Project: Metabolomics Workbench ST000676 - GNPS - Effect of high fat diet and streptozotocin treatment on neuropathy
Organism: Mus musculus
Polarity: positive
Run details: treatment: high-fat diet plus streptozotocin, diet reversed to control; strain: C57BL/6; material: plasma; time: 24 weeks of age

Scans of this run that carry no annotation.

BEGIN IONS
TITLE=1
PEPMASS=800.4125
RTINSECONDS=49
119.0848 9
135.0802 3
281.1381 5
313.1216 10
369.1830 54
386.2084 34
397.2024 3
415.2123 100
432.2365 41
800.4165 36
END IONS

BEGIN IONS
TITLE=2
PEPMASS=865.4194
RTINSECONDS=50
437.1937 20
451.1519 7
451.2105 100
453.1685 17
865.4168 43
END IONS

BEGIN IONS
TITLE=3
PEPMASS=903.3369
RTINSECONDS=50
412.1853 1
437.1940 1
453.1612 12
453.2265 2
471.2520 2
472.2313 1
488.1892 1
488.2648 5
488.2834 2
489.1390 42
489.2025 2
489.2409 1
489.2664 3
489.3054 4
489.3534 1
507.1324 1
517.1740 1
535.1767 1
843.3827 2
867.3728 33
903.3414 100
END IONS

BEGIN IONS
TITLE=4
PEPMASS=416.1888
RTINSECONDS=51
91.0547 2
107.0855 4
108.0891 2
119.0855 100
120.0887 64
129.0546 2
133.0646 7
134.0681 3
135.0802 18
136.0837 10
185.0948 3
281.1385 5
282.1429 9
296.1232 2
343.1325 9
398.2078 3
399.1977 14
END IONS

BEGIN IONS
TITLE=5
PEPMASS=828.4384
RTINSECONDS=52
119.0852 14
263.1273 16
397.2021 98
414.2288 100
415.2145 31
432.2402 14
437.1959 5
438.1987 4
460.2690 4
828.4419 32
END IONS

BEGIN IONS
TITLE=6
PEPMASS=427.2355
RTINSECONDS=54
59.0629 22
119.0868 2
239.1551 1
262.9746 1
262.9975 1
284.1738 1
284.1858 1
307.1900 2
344.9783 1
367.2120 1
367.2376 1
392.3008 1
410.3213 7
427.2349 100
END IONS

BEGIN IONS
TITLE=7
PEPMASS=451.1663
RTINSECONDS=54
117.0096 1
119.0893 4
120.0894 3
135.0823 1
147.0225 1
165.0305 2
173.0763 1
175.0150 5
191.1059 1
192.1124 1
227.0488 1
231.0895 1
275.0663 3
313.1107 1
317.1191 1
321.0314 2
331.1316 14
339.0506 2
369.1918 1
377.0935 7
387.1973 6
395.1004 19
410.1758 1
433.1558 8
433.1920 1
434.1824 23
434.2186 1
451.1631 100
END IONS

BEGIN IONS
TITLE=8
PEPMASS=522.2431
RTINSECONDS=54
260.9953 4
337.0261 8
385.1681 4
393.0881 36
437.1929 2
449.1514 100
460.1832 3
505.2212 17
522.2405 29
END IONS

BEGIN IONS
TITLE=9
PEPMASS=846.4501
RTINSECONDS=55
119.0856 7
135.0809 2
281.1385 8
415.2135 100
432.2397 35
846.4466 22
END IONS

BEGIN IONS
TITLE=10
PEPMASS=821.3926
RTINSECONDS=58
407.1843 89
423.1576 3
437.1950 100
453.1693 8
821.3926 57
END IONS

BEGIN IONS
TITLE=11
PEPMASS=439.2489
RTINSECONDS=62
59.0607 4
83.0473 4
83.0559 3
111.0418 7
119.0853 100
133.0643 16
177.1034 7
229.1164 3
261.1111 55
263.1348 12
277.1085 3
305.1700 6
338.2206 19
357.1526 9
375.1044 4
379.1348 5
379.1664 4
404.3443 4
421.2710 4
421.3232 4
439.2496 88
END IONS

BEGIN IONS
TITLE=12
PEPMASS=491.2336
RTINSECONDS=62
59.0625 16
104.1102 1
133.0665 1
299.1173 1
340.1887 1
409.1738 2
427.3341 1
429.1742 1
430.2318 1
431.0827 2
431.2073 1
431.3611 1
432.2310 8
446.9209 1
456.2546 1
489.6760 1
491.2297 100
END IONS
